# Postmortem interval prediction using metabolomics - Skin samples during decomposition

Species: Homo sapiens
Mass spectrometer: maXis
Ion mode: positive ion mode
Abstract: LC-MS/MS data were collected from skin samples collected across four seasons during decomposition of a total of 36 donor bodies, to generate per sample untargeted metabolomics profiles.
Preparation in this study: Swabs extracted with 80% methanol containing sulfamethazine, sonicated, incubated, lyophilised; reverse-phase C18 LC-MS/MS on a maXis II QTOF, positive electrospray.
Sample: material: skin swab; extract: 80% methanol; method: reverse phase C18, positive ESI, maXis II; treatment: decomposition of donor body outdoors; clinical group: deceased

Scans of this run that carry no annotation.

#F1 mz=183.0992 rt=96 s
big peaks (> 20 %): 183.098
mid-size peaks (5–20 %): 102.090,103.076,153.877,159.984,165.075
small peaks (≤ 5 %): 165.111

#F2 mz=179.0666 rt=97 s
big peaks (> 20 %): 143.113,179.065
mid-size peaks (5–20 %): 105.035,120.073,124.970,139.039

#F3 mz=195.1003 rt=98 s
big peaks (> 20 %): 195.100
mid-size peaks (5–20 %): 105.069

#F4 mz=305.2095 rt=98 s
big peaks (> 20 %): 83.089,105.038,116.067,119.033,144.138,145.077,172.133,175.019,190.144,197.000,202.064,225.156,259.109,268.155,285.063,285.205,287.059,288.137

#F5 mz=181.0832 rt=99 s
big peaks (> 20 %): 181.084
mid-size peaks (5–20 %): 91.058
small peaks (≤ 5 %): 95.047,165.048,165.118,177.085

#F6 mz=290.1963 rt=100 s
big peaks (> 20 %): 132.102,134.092,144.109,154.126,171.082,172.133,184.113,188.121,199.073,200.132,217.097,224.109,228.145,232.986,254.141,272.117,274.140,288.181

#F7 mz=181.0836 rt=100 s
big peaks (> 20 %): 181.082
mid-size peaks (5–20 %): 163.112
small peaks (≤ 5 %): 99.035,129.025,135.075,157.963,159.969,165.042,165.104,166.067,175.115

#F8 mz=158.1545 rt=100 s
big peaks (> 20 %): 158.152
mid-size peaks (5–20 %): 97.065,99.081,102.084,111.090,112.080,123.084,125.008,129.103,130.083,140.140,141.074,141.095
small peaks (≤ 5 %): 115.117,139.063,141.056,142.085

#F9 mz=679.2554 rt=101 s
big peaks (> 20 %): 337.101,365.138
mid-size peaks (5–20 %): 337.037,338.113,365.060,366.132
small peaks (≤ 5 %): 212.979,231.173,257.198,337.006,339.118,364.956,366.078,367.112,367.138,393.180,405.130,465.130

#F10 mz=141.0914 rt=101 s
big peaks (> 20 %): 83.045,95.088,96.092,97.066,99.080,113.091,113.107,114.129,123.046

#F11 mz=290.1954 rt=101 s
big peaks (> 20 %): 290.199
mid-size peaks (5–20 %): 131.071,132.086,132.106,167.066,167.111,172.053,175.097,189.112,191.997,217.088,224.050,226.141,249.057,253.171,271.139,272.198,273.151

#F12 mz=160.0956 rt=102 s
big peaks (> 20 %): 97.097,99.084,105.028,113.089,114.091,115.115,117.921,141.088,141.108,142.054,142.081,144.068,156.099,157.090

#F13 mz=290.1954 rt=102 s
big peaks (> 20 %): 290.194
mid-size peaks (5–20 %): 100.064,132.102,172.145,174.083,178.017,215.028,219.102,221.071,226.027,232.029,232.154,243.075,254.112,271.177,272.175,274.157
small peaks (≤ 5 %): 234.067

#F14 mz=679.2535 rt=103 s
big peaks (> 20 %): 337.104,365.134,366.139
mid-size peaks (5–20 %): 338.102,365.065,367.149
small peaks (≤ 5 %): 174.055,243.101,259.091,260.088,297.126,303.071,315.919,317.126,317.285,333.087,337.194,343.053

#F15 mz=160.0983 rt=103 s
big peaks (> 20 %): 160.094
mid-size peaks (5–20 %): 84.081,115.109,141.037,141.085,142.087,143.055,157.105

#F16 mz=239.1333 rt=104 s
big peaks (> 20 %): 89.049,105.034,133.085,147.060,163.015,163.064,163.080,177.109
mid-size peaks (5–20 %): 103.052,107.049,107.075,109.058,117.093,163.041,164.072,205.038,222.085

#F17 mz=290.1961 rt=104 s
big peaks (> 20 %): 132.105,290.196
mid-size peaks (5–20 %): 139.065,172.128,226.092
small peaks (≤ 5 %): 95.088,129.103,133.109,164.146,177.092,189.086,199.163,205.118,236.104,263.077,271.158,273.066,274.109

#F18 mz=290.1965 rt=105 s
big peaks (> 20 %): 290.193
mid-size peaks (5–20 %): 107.046,132.094,133.074,139.059,144.130,172.137,185.072,194.098,218.089,242.138,261.083,271.232,272.214
small peaks (≤ 5 %): 180.045,225.083,272.121,272.147

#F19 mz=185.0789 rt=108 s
big peaks (> 20 %): 166.052,185.079
mid-size peaks (5–20 %): 95.083,166.031,167.051
small peaks (≤ 5 %): 111.085,126.061,137.934,139.064,142.948,149.064,149.089,152.032,160.943,161.016,166.082,167.109,179.987

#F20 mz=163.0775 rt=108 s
big peaks (> 20 %): 105.009,145.087,163.077
mid-size peaks (5–20 %): 100.114,105.027,106.035,125.099,146.088

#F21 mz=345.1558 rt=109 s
big peaks (> 20 %): 163.075,345.158
mid-size peaks (5–20 %): 105.035,141.071,153.118,156.062,156.078,160.077,164.078,173.118,183.076,183.101,185.075,285.114,290.058,309.156
small peaks (≤ 5 %): 168.087,192.112

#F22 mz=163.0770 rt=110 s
big peaks (> 20 %): 105.031,145.086,163.075
mid-size peaks (5–20 %): 75.044,105.071,113.000,145.017,146.090

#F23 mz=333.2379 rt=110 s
big peaks (> 20 %): 149.060,333.235
mid-size peaks (5–20 %): 149.018,150.061,157.077,167.068,184.135,215.105,254.180,256.194,262.156,315.130,316.174,316.212,331.153,331.211
small peaks (≤ 5 %): 228.059,314.181

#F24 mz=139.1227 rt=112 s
big peaks (> 20 %): 139.122
mid-size peaks (5–20 %): 91.052,95.052,96.012,96.026,97.055
small peaks (≤ 5 %): 121.100

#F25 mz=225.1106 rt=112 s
big peaks (> 20 %): 207.072,225.108
mid-size peaks (5–20 %): 86.957,107.055,125.060,157.113,163.122,164.022,164.070,165.015,165.074,179.069,181.099,189.096,191.078,202.149,209.149,213.160

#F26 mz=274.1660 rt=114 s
big peaks (> 20 %): 274.163
mid-size peaks (5–20 %): 98.038,110.959,143.072,151.075,170.118,174.080,175.097,180.129,185.076,190.120,192.141,202.043,205.018,214.150,220.139,246.118,258.171

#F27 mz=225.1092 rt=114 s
big peaks (> 20 %): 91.058,107.044,131.003,132.055,144.978,145.045,147.078,163.070,164.074,171.086,174.113,178.064,180.074,206.155,207.098,207.120,207.138,209.155

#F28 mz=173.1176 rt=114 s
big peaks (> 20 %): 90.025,95.091,109.091,110.110,111.081,128.055,128.108,132.104,137.105,143.109,154.118,155.074,155.113,156.130,162.059

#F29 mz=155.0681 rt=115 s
big peaks (> 20 %): 91.059,109.104,155.068
mid-size peaks (5–20 %): 95.084,111.041,112.976,118.915,128.146,131.980,136.081,149.977

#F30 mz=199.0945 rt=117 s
big peaks (> 20 %): 109.096,114.077,124.090,135.085,136.101,137.085,138.056,150.057,154.071,158.114,158.159,181.079,182.069,182.122,183.097

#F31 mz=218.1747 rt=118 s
big peaks (> 20 %): 218.173
mid-size peaks (5–20 %): 144.078,158.147,183.098,200.134,202.147
small peaks (≤ 5 %): 88.040,96.039,105.035,114.091,142.121,160.137,166.093,184.098,184.137,200.161,201.111,210.041

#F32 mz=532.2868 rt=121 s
big peaks (> 20 %): 190.143
mid-size peaks (5–20 %): 172.130,191.143
small peaks (≤ 5 %): 112.115,130.123,187.185

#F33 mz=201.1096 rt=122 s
big peaks (> 20 %): 166.125,184.132,201.108
mid-size peaks (5–20 %): 156.138,183.096,185.127
small peaks (≤ 5 %): 95.089,97.055,97.107,98.060,162.057,167.078,167.116,169.013,183.064,184.095

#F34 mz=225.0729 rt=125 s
big peaks (> 20 %): 225.074
small peaks (≤ 5 %): 99.045,109.068,141.099,166.120,167.108,180.140,183.050,189.060,189.082,197.102,197.130,201.050,208.098,208.129,209.050,209.067,215.021

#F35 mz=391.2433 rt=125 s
big peaks (> 20 %): 190.140,389.229,391.243
mid-size peaks (5–20 %): 130.085,142.089,147.113,172.133,182.150,203.101,204.165,233.080,268.194,331.219,389.161
small peaks (≤ 5 %): 129.078,149.021,184.135,191.127

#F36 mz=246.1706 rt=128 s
big peaks (> 20 %): 182.146,184.136,202.149,210.147,211.102,211.134,228.156,246.167
mid-size peaks (5–20 %): 124.109,178.095,183.161,185.138,192.133,202.125,210.120,212.128,229.166,230.136

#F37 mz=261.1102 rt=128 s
big peaks (> 20 %): 146.048,261.106
mid-size peaks (5–20 %): 100.039,102.060,116.067,120.074,130.049,168.137,182.119,184.135,196.138,202.147,214.140,215.143,242.174,243.089,243.118,244.145

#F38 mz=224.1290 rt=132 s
big peaks (> 20 %): 178.118,224.131
mid-size peaks (5–20 %): 84.055,109.101,111.044,124.085,148.065,149.103,161.065,169.086,178.057,182.154,189.053,199.068,206.121,207.017,207.128,208.143

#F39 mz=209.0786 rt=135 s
big peaks (> 20 %): 190.122,209.078
mid-size peaks (5–20 %): 149.060,190.091
small peaks (≤ 5 %): 102.871,105.036,112.033,145.109,162.111,165.133,171.085,175.009,178.068,191.099,191.128,192.098,193.118,194.052

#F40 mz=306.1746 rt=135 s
big peaks (> 20 %): 306.177
mid-size peaks (5–20 %): 105.040,196.133,214.146,224.159,225.179,228.158,242.176,243.173,246.094,246.152,246.176,304.197
small peaks (≤ 5 %): 102.056,178.118,197.135,210.148,286.074

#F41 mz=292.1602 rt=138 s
big peaks (> 20 %): 88.044,102.046,105.027,122.062,154.116,178.051,212.166,228.158,230.178,272.191,273.206,275.143,290.154,290.201
mid-size peaks (5–20 %): 88.018,200.127,212.144,230.146

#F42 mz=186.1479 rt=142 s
big peaks (> 20 %): 85.014,86.053,93.040,107.090,126.136,127.067,141.088,144.109,144.124,144.136,154.057,155.093,159.100,160.065,167.097,169.106,170.127,171.105

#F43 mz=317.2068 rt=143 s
big peaks (> 20 %): 149.060,317.206
mid-size peaks (5–20 %): 84.078,105.033,150.064,254.172,315.185
small peaks (≤ 5 %): 147.113,172.126,251.181,253.175,271.180,272.149,272.196,297.151,298.166,299.183,300.185

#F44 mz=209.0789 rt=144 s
big peaks (> 20 %): 190.086,209.078
mid-size peaks (5–20 %): 90.056,91.052,149.061,191.091
small peaks (≤ 5 %): 105.033,120.083,148.077,153.096,180.156,192.095

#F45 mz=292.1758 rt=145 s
big peaks (> 20 %): 292.174
mid-size peaks (5–20 %): 102.053,132.066,290.195
small peaks (≤ 5 %): 95.086,101.047,134.025,196.128,198.152,210.178,219.100,230.175,232.153,233.155,272.163,273.132,274.177,290.159

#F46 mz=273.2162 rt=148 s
big peaks (> 20 %): 114.055,160.060,273.214
mid-size peaks (5–20 %): 95.086,114.036,142.052,160.033,168.069,170.102,196.127,212.165,214.100,214.148,228.161,238.179,239.116,255.174,256.192

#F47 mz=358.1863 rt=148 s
big peaks (> 20 %): 172.059,358.184
mid-size peaks (5–20 %): 163.075,173.063,312.176
small peaks (≤ 5 %): 142.090,144.061,174.061,294.175,314.189,356.184

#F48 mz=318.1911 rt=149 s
big peaks (> 20 %): 132.064,318.189
mid-size peaks (5–20 %): 114.059,149.057,150.061,172.131,211.138,299.195,300.184,316.227
small peaks (≤ 5 %): 98.051,128.073,271.180,299.154,301.120,302.173,316.037,316.152

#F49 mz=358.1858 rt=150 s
big peaks (> 20 %): 163.078,172.060
mid-size peaks (5–20 %): 144.065,157.065,171.081,171.116,173.058,200.135,209.124,225.117,312.168,313.186,339.156,340.214,356.184
small peaks (≤ 5 %): 105.034,115.091,323.178

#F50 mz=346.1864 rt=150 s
big peaks (> 20 %): 346.185
mid-size peaks (5–20 %): 105.039,130.086,156.138,158.114,163.071,226.184,228.171,269.128,286.119,286.173,327.181,327.240,328.211,330.175,344.125,344.170,344.250

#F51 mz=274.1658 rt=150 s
big peaks (> 20 %): 274.165
mid-size peaks (5–20 %): 98.059,100.078,101.057,102.045,154.046,156.138,160.064,198.148,212.166,214.152,216.153,238.182,255.107,255.177,256.173,257.132,257.153

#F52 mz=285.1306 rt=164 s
big peaks (> 20 %): 285.132
mid-size peaks (5–20 %): 100.076,223.184,269.185,283.119,283.147
small peaks (≤ 5 %): 95.047,170.119,171.106,189.106,224.167,251.165,252.159,266.137,267.124,268.135,270.166,283.201

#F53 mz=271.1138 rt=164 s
big peaks (> 20 %): 271.111
mid-size peaks (5–20 %): 116.111,121.106,153.048,153.093,173.099,181.083,187.057,205.130,207.096,223.153,224.169,236.123,236.170,252.139,253.156,254.177,269.140

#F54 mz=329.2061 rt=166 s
big peaks (> 20 %): 98.098,141.102,285.218,311.192,329.207
mid-size peaks (5–20 %): 124.081,125.085,181.084,252.197,264.126,285.142,286.220,293.190,312.196,327.147,327.182,327.212,327.232

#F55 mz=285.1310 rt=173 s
big peaks (> 20 %): 285.130
mid-size peaks (5–20 %): 283.114,283.149
small peaks (≤ 5 %): 88.036,111.082,112.090,166.085,177.095,183.094,189.121,209.113,223.130,228.208,249.118,259.084,269.144,283.193,283.225

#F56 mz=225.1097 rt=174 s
big peaks (> 20 %): 225.109
mid-size peaks (5–20 %): 206.115,208.132,209.122,209.155
small peaks (≤ 5 %): 105.070,107.043,107.084,127.073,127.108,133.099,151.115,169.126,188.098,191.143,207.089,207.102,207.158

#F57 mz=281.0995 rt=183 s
big peaks (> 20 %): 281.099
small peaks (≤ 5 %): 99.049,155.087,179.159,181.085,190.115,219.128,227.060,245.070,245.142,262.143,263.089,263.113,263.132,264.119,265.134,279.156,279.203

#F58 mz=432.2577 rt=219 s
big peaks (> 20 %): 198.146,246.138,430.276,432.258
mid-size peaks (5–20 %): 172.124,184.130,186.113,216.162,228.124,230.210,233.081,247.136,258.143,272.150,293.202,296.192,358.213,414.282

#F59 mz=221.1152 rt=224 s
big peaks (> 20 %): 221.114
small peaks (≤ 5 %): 107.049,120.077,122.054,147.122,149.100,151.113,161.136,165.095,166.088,166.128,185.090,193.125,203.115,203.132,204.133,204.173,213.089

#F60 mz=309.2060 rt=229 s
big peaks (> 20 %): 273.181,290.206,291.192,292.197,307.192
mid-size peaks (5–20 %): 95.086,107.082,175.112,179.111,185.132,245.182,255.172,257.192,263.203,274.187,275.199,289.186,293.218
